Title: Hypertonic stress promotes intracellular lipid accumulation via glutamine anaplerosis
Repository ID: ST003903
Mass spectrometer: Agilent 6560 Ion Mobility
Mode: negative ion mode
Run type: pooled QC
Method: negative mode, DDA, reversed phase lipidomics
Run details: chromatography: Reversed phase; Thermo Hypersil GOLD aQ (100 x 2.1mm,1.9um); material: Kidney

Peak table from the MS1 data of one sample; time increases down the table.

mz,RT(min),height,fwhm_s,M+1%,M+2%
625.0335,17.54,3.7e3,12,-,-
559.0272,17.54,3.7e3,40,-,-
399.0141,17.54,3.7e3,38,-,-
375.0092,17.54,3.6e3,8,-,-
617.0301,17.54,3.5e3,54,-,-
385.0120,17.54,3.5e3,21,-,-
1015.0597,17.54,3.3e3,61,-,-
848.6738,17.55,9.6e3,45,-,-
483.0131,17.55,4.8e3,26,-,-
469.0147,17.55,4.7e3,4,-,-
433.0145,17.55,4.6e3,47,-,-
451.0135,17.55,4.3e3,22,-,-
797.0479,17.55,4.0e3,231,-,-
835.0521,17.55,3.8e3,104,-,-
771.0392,17.55,3.7e3,14,-,-
397.0107,17.55,3.6e3,13,-,-
711.0399,17.55,3.6e3,59,-,-
180.9902,17.55,3.3e3,11,-,-
481.0112,17.57,4.5e3,20,-,-
671.0385,17.57,4.1e3,102,-,-
567.0281,17.57,4.0e3,20,-,-
861.0542,17.57,3.9e3,82,-,-
713.0263,17.57,3.8e3,23,-,-
799.0507,17.57,3.7e3,36,-,-
343.0050,17.57,3.7e3,29,-,-
1244.9194,17.57,3.4e3,24,-,-
945.0605,17.57,3.3e3,205,-,-
683.0386,17.58,4.4e3,101,-,-
723.0417,17.58,4.1e3,82,-,-
242.9881,17.58,3.9e3,33,-,-
857.0534,17.58,3.9e3,138,-,-
585.0278,17.58,3.5e3,49,-,-
457.0148,17.58,3.5e3,20,-,-
765.0486,17.58,3.5e3,37,-,-
491.0199,17.58,3.5e3,12,-,-
337.0076,17.58,3.5e3,11,-,-
725.0396,17.58,3.4e3,15,-,-
583.0295,17.60,4.5e3,96,-,-
609.0316,17.60,4.1e3,90,-,-
679.0374,17.60,3.8e3,122,-,-
367.0051,17.60,3.6e3,11,-,-
1194.9236,17.60,3.6e3,23,-,-
291.0080,17.60,3.6e3,10,-,-
419.0168,17.60,3.6e3,30,-,-
965.0603,17.60,3.5e3,74,-,-
1429.9949,17.60,3.5e3,10,-,-
901.0540,17.60,3.4e3,24,-,-
1422.9480,17.62,8.5e3,19,-,-
1447.9600,17.62,6.9e3,20,84,-
597.0290,17.62,4.2e3,53,-,-
803.0494,17.62,3.8e3,83,-,-
801.0489,17.62,3.8e3,22,-,-
712.4864,17.62,3.8e3,30,-,-
304.9977,17.62,3.4e3,7,-,-
1455.0106,17.62,3.4e3,18,-,-
699.4791,17.63,5.5e3,28,53,-
755.0437,17.63,4.3e3,133,-,-
573.0281,17.63,4.1e3,74,-,-
477.0170,17.63,3.9e3,8,-,-
949.0602,17.63,3.9e3,63,-,-
675.7002,17.63,3.7e3,33,-,-
741.0442,17.63,3.6e3,30,-,-
657.0349,17.65,4.4e3,36,-,-
511.0213,17.65,4.3e3,57,-,-
807.0419,17.65,3.8e3,19,-,-
581.0178,17.65,3.8e3,5,-,-
311.1693,17.65,3.6e3,72,-,-
697.0455,17.65,3.6e3,20,-,-
413.0155,17.65,3.5e3,20,-,-
553.0203,17.65,3.5e3,8,-,-
617.0342,17.65,3.5e3,26,-,-
947.0611,17.65,3.5e3,84,-,-
881.0565,17.65,3.4e3,30,-,-
579.0275,17.67,4.6e3,120,-,-
793.0468,17.67,4.3e3,285,-,-
375.0044,17.67,4.1e3,45,-,-
297.0024,17.67,3.6e3,6,-,-
286.9973,17.67,3.5e3,9,-,-
649.0301,17.67,3.5e3,21,-,-
553.0299,17.67,3.3e3,18,-,-
593.4090,17.68,1.1e4,119,-,-
665.0361,17.68,4.0e3,82,-,-
963.0617,17.68,3.9e3,130,-,-
539.0235,17.68,3.9e3,76,-,-
449.0190,17.68,3.7e3,10,-,-
403.0124,17.68,3.6e3,52,-,-
859.0519,17.68,3.6e3,37,-,-
747.0355,17.68,3.5e3,12,-,-
941.0601,17.68,3.3e3,76,-,-
677.0360,17.70,4.9e3,65,-,-
713.0147,17.70,4.4e3,14,-,-
581.0228,17.70,4.4e3,13,-,-
415.0110,17.70,4.3e3,36,-,-
721.0415,17.70,4.1e3,202,-,-
264.9914,17.70,3.9e3,26,-,-
443.0146,17.70,3.9e3,43,-,-
185.0275,17.70,3.7e3,9,-,-
621.0314,17.70,3.7e3,19,-,-
535.0257,17.70,3.6e3,13,-,-
699.0423,17.70,3.6e3,6,-,-
1045.0613,17.70,3.4e3,71,-,-
897.0566,17.70,3.4e3,115,-,-
529.0228,17.71,4.6e3,61,-,-
545.0221,17.71,4.5e3,171,-,-
629.0318,17.71,4.5e3,83,-,-
413.0087,17.71,4.4e3,21,-,-
695.0351,17.71,4.2e3,42,-,-
571.0283,17.71,4.0e3,17,-,-
473.0166,17.71,3.7e3,10,-,-
827.0553,17.71,3.6e3,14,-,-
365.0096,17.71,3.5e3,10,-,-
625.0292,17.71,3.3e3,7,-,-
996.8330,17.71,3.3e3,6,-,-
465.0184,17.73,4.5e3,13,-,-
799.0481,17.73,3.7e3,144,-,-
236.9954,17.73,3.6e3,22,-,-
699.9828,17.74,5.2e3,29,-,-
381.0019,17.74,4.2e3,42,-,-
661.0315,17.74,3.8e3,12,-,-
471.0093,17.74,3.8e3,14,-,-
893.0553,17.74,3.4e3,79,-,-
218.9877,17.74,3.4e3,8,-,-
835.0436,17.74,3.3e3,5,-,-
377.0060,17.76,4.1e3,45,-,-
547.0204,17.76,4.1e3,13,-,-
463.0184,17.76,4.0e3,27,-,-
531.0118,17.76,4.0e3,6,-,-
687.0357,17.76,3.9e3,55,-,-
829.0486,17.76,3.6e3,32,-,-
647.0368,17.76,3.5e3,20,-,-
781.0453,17.76,3.4e3,66,-,-
613.0331,17.76,3.4e3,7,-,-
401.0116,17.77,4.0e3,28,-,-
681.0328,17.77,3.8e3,37,-,-
475.0186,17.77,3.7e3,34,-,-
637.0340,17.77,3.6e3,66,-,-
507.0241,17.77,3.6e3,15,-,-
913.0586,17.77,3.5e3,46,-,-
707.0453,17.77,3.5e3,9,-,-
769.0377,17.77,3.5e3,19,-,-
543.0246,17.79,4.7e3,44,-,-
737.0411,17.79,4.2e3,56,-,-
415.0153,17.79,4.1e3,6,-,-
509.0231,17.79,3.7e3,22,-,-
541.0212,17.79,3.5e3,32,-,-
461.0166,17.79,3.5e3,26,-,-
301.0055,17.79,3.4e3,27,-,-
547.0281,17.79,3.4e3,10,-,-
489.0167,17.79,3.4e3,29,-,-
507.0170,17.79,3.4e3,7,-,-
871.0526,17.79,3.4e3,71,-,-
867.0554,17.79,3.3e3,15,-,-
239.0594,17.80,5.5e3,7,-,-
719.0420,17.80,4.3e3,155,-,-
230.9895,17.80,4.0e3,15,-,-
709.0382,17.80,4.0e3,82,-,-
823.0467,17.80,3.9e3,120,-,-
575.0293,17.80,3.9e3,21,-,-
417.0142,17.80,3.7e3,5,-,-
427.0182,17.80,3.7e3,21,-,-
399.0089,17.80,3.7e3,35,-,-
745.0414,17.80,3.6e3,33,-,-
911.0565,17.80,3.5e3,124,-,-
895.0554,17.80,3.4e3,6,-,-
471.0178,17.80,3.4e3,9,-,-
885.9009,17.82,5.2e3,9,52,-
391.0070,17.82,4.3e3,11,-,-
305.0034,17.82,4.3e3,13,-,-
330.9962,17.82,4.1e3,6,-,-
589.0290,17.82,4.1e3,85,-,-
357.0019,17.82,4.0e3,24,-,-
337.0040,17.82,3.6e3,9,-,-
429.0140,17.82,3.6e3,8,-,-
665.0371,17.82,3.6e3,15,-,-
317.0023,17.82,3.5e3,42,-,-
359.0069,17.82,3.5e3,9,-,-
445.0111,17.82,3.5e3,21,-,-
262.9934,17.82,3.5e3,6,-,-
309.0014,17.84,4.6e3,27,-,-
645.0330,17.84,4.2e3,17,-,-
757.0431,17.84,4.1e3,69,-,-
673.0377,17.84,3.9e3,34,-,-
244.9854,17.84,3.8e3,31,-,-
527.0187,17.84,3.7e3,17,-,-
389.0082,17.84,3.7e3,13,-,-
667.0369,17.84,3.7e3,76,-,-
559.0342,17.84,3.5e3,5,-,-
801.0553,17.84,3.5e3,14,-,-
393.0114,17.84,3.4e3,19,-,-
533.0269,17.84,3.3e3,8,-,-
1044.9345,17.85,3.3e3,25,-,-
713.0304,17.87,4.1e3,28,-,-
601.0323,17.87,3.9e3,26,-,-
457.0163,17.88,3.5e3,7,-,-
1478.0080,17.92,5.2e3,39,86,-
1439.9939,17.93,6.1e3,15,82,-
535.0189,18.01,3.4e3,15,-,-
229.1440,18.03,3.8e3,65,-,-
285.2065,18.03,3.5e3,30,-,-
777.0349,18.03,3.3e3,7,-,-
271.1906,18.05,4.1e3,28,-,-
359.0019,18.05,3.7e3,11,-,-
158.9763,18.05,3.4e3,12,-,-
651.0364,18.06,3.7e3,26,-,-
533.0290,18.08,3.8e3,13,-,-
739.0392,18.08,3.4e3,16,-,-
431.0041,18.10,4.5e3,73,-,-
445.0165,18.10,4.2e3,31,-,-
703.7333,18.10,4.0e3,27,-,-
657.0392,18.10,3.8e3,16,-,-
493.0196,18.10,3.5e3,16,-,-
843.0579,18.10,3.3e3,9,-,-
811.0496,18.11,4.4e3,304,-,-
547.0196,18.11,4.0e3,15,-,-
737.0433,18.11,4.0e3,73,-,-
477.0113,18.11,4.0e3,16,-,-
617.0305,18.11,3.9e3,47,-,-
301.0019,18.11,3.8e3,9,-,-
565.0202,18.11,3.7e3,18,-,-
919.0589,18.11,3.5e3,65,-,-
321.0099,18.11,3.4e3,46,-,-
315.0037,18.11,3.3e3,7,-,-
401.0042,18.13,5.0e3,14,-,-
714.0020,18.13,4.8e3,25,53,-
841.0499,18.13,4.0e3,240,-,-
829.0566,18.13,4.0e3,17,-,-
845.0503,18.13,3.8e3,59,-,-
751.0457,18.13,3.7e3,67,-,-
621.0324,18.13,3.6e3,13,-,-
1449.9760,18.15,1.0e4,21,76,-
239.0590,18.15,4.6e3,6,-,-
397.0093,18.15,4.0e3,20,-,-
1475.9939,18.15,3.8e3,20,76,-
531.0230,18.15,3.8e3,24,-,-
833.0511,18.15,3.8e3,103,-,-
844.9476,18.15,3.6e3,33,-,-
474.2855,18.16,4.3e3,118,-,-
703.0402,18.16,4.0e3,81,-,-
725.0421,18.16,4.0e3,69,-,-
1481.0356,18.16,4.0e3,29,-,-
439.0146,18.16,3.8e3,62,-,-
645.0292,18.16,3.6e3,17,-,-
553.0246,18.16,3.5e3,23,-,-
933.0583,18.16,3.3e3,89,-,-
929.0579,18.16,3.3e3,46,-,-
501.0230,18.18,5.1e3,20,-,-
551.0244,18.18,4.2e3,19,-,-
789.0468,18.18,4.1e3,54,-,-
595.0253,18.18,4.1e3,54,-,-
313.0075,18.18,4.0e3,36,-,-
675.0366,18.18,4.0e3,35,-,-
761.0458,18.18,3.9e3,81,-,-
791.0459,18.18,3.7e3,46,-,-
783.0481,18.18,3.7e3,151,-,-
593.4094,18.20,1.0e4,86,-,-
713.4937,18.20,5.0e3,21,-,-
330.9999,18.20,4.4e3,25,-,-
286.9947,18.20,4.4e3,28,-,-
653.0357,18.20,4.4e3,67,-,-
549.0222,18.20,4.3e3,116,-,-
307.0021,18.20,4.1e3,18,-,-
555.0262,18.20,3.8e3,59,-,-
749.0450,18.20,3.7e3,77,-,-
695.0299,18.20,3.7e3,20,-,-
771.0466,18.20,3.7e3,46,-,-
819.0496,18.20,3.7e3,107,-,-
737.0471,18.20,3.7e3,6,-,-
358.9971,18.20,3.6e3,12,-,-
897.0528,18.20,3.5e3,31,-,-
663.0349,18.20,3.4e3,41,-,-
1244.9204,18.20,3.4e3,82,-,-
895.0583,18.20,3.4e3,57,-,-
903.0544,18.20,3.3e3,43,-,-
254.9885,18.21,4.3e3,24,-,-
505.0202,18.21,4.2e3,76,-,-
1480.0261,18.21,4.1e3,28,-,-
831.0521,18.21,3.8e3,184,-,-
681.0300,18.21,3.7e3,7,-,-
835.0516,18.21,3.7e3,135,-,-
264.9912,18.21,3.5e3,9,-,-
927.0591,18.21,3.5e3,90,-,-
343.0031,18.21,3.3e3,20,-,-
356.9999,18.22,4.9e3,11,-,-
701.0337,18.22,4.1e3,71,-,-
431.0112,18.22,3.9e3,5,-,-
525.0246,18.22,3.9e3,32,-,-
369.0079,18.22,3.9e3,12,-,-
304.9961,18.22,3.5e3,11,-,-
937.0586,18.22,3.3e3,55,-,-
1423.9602,18.24,5.1e3,23,79,-
581.0252,18.24,4.5e3,62,-,-
425.0117,18.24,4.3e3,82,-,-
324.9974,18.24,3.7e3,6,-,-
887.0519,18.24,3.7e3,9,-,-
507.0177,18.24,3.6e3,21,-,-
457.0131,18.24,3.4e3,10,-,-
389.0137,18.24,3.4e3,19,-,-
821.0568,18.24,3.4e3,7,-,-
803.0441,18.24,3.3e3,20,-,-
894.9440,18.26,5.0e3,60,-,-
705.0395,18.26,4.1e3,142,-,-
763.0441,18.26,3.9e3,122,-,-
677.0332,18.26,3.9e3,20,-,-
411.0075,18.26,3.8e3,15,-,-
739.0390,18.26,3.6e3,26,-,-
353.0094,18.26,3.5e3,15,-,-
671.0449,18.26,3.3e3,12,-,-
365.0106,18.26,3.3e3,15,-,-
601.0283,18.27,4.6e3,58,-,-
589.0242,18.27,4.1e3,8,-,-
787.0377,18.27,3.8e3,5,-,-
689.0404,18.27,3.8e3,21,-,-
539.0270,18.27,3.4e3,43,-,-
301.0061,18.27,3.4e3,8,-,-
1035.0658,18.27,3.3e3,43,-,-
357.0057,18.29,4.5e3,25,-,-
383.0098,18.29,4.4e3,24,-,-
647.0297,18.29,4.2e3,12,-,-
727.0381,18.29,4.2e3,103,-,-
413.0119,18.29,4.1e3,12,-,-
775.0454,18.29,4.0e3,92,-,-
877.0579,18.29,3.5e3,57,-,-
535.0196,18.29,3.5e3,10,-,-
973.0603,18.29,3.4e3,131,-,-
280.9967,18.30,4.5e3,23,-,-
473.0131,18.30,4.3e3,20,-,-
735.0434,18.30,4.2e3,56,-,-
495.0184,18.30,4.2e3,61,-,-
707.0384,18.30,4.1e3,44,-,-
603.0328,18.30,3.9e3,55,-,-
873.0543,18.30,3.8e3,108,-,-
917.0573,18.30,3.7e3,48,-,-
681.0362,18.30,3.4e3,20,-,-
245.0024,18.30,3.4e3,7,-,-
393.0042,18.30,3.3e3,14,-,-
641.0341,18.32,4.3e3,87,-,-
399.0111,18.32,4.2e3,41,-,-
587.0304,18.32,3.9e3,13,-,-
359.0037,18.32,3.9e3,8,-,-
489.0179,18.32,3.6e3,22,-,-
951.0599,18.32,3.6e3,133,-,-
425.0178,18.32,3.6e3,10,-,-
303.0009,18.32,3.5e3,13,-,-
781.0402,18.32,3.5e3,8,-,-
387.0103,18.32,3.4e3,43,-,-
507.0260,18.32,3.4e3,6,-,-
949.0592,18.32,3.3e3,32,-,-
493.0206,18.33,4.5e3,55,-,-
1094.9298,18.33,4.4e3,142,-,-
381.0073,18.33,4.1e3,44,-,-
699.0375,18.33,3.9e3,55,-,-
817.0495,18.33,3.8e3,97,-,-
361.0087,18.33,3.7e3,47,-,-
875.0553,18.33,3.6e3,91,-,-
469.0150,18.33,3.5e3,4,-,-
559.0268,18.35,4.5e3,30,-,-
449.0184,18.35,3.9e3,15,-,-
905.0572,18.35,3.5e3,102,-,-
851.0528,18.35,3.4e3,32,-,-
1375.9627,18.37,6.5e3,23,84,45
483.0137,18.37,4.5e3,14,-,-
639.0332,18.37,4.0e3,90,-,-
747.0366,18.37,3.9e3,16,-,-
571.0239,18.37,3.7e3,12,-,-
375.0046,18.37,3.5e3,7,-,-
733.0497,18.37,3.4e3,13,-,-
281.0020,18.38,5.2e3,19,-,-
515.0205,18.38,4.4e3,38,-,-
655.0362,18.38,4.1e3,127,-,-
441.0101,18.38,4.0e3,52,-,-
367.0107,18.38,3.9e3,37,-,-
393.0103,18.38,3.6e3,15,-,-
893.0557,18.38,3.5e3,30,-,-
723.0378,18.38,3.4e3,19,-,-
503.0171,18.40,4.5e3,23,-,-
619.0302,18.40,4.3e3,27,-,-
383.0117,18.40,4.3e3,22,-,-
613.0296,18.40,4.2e3,115,-,-
575.0290,18.40,3.8e3,34,-,-
457.0154,18.40,3.7e3,41,-,-
747.0447,18.40,3.7e3,138,-,-
301.0032,18.40,3.6e3,10,-,-
523.0190,18.40,3.4e3,13,-,-
363.0075,18.42,4.9e3,36,-,-
537.0235,18.42,4.4e3,59,-,-
335.0052,18.42,4.3e3,38,-,-
607.0280,18.42,4.2e3,9,-,-
557.0232,18.42,4.1e3,31,-,-
847.0526,18.42,4.0e3,214,-,-
551.0307,18.42,4.0e3,12,-,-
431.0120,18.42,4.0e3,33,-,-
324.9977,18.42,3.9e3,9,-,-
635.0346,18.42,3.8e3,149,-,-
743.0444,18.42,3.8e3,50,-,-
477.0207,18.42,3.6e3,63,-,-
813.0493,18.42,3.6e3,78,-,-
264.9925,18.42,3.4e3,8,-,-
807.0500,18.42,3.4e3,32,-,-
401.0083,18.43,5.1e3,43,-,-
421.0121,18.43,4.6e3,77,-,-
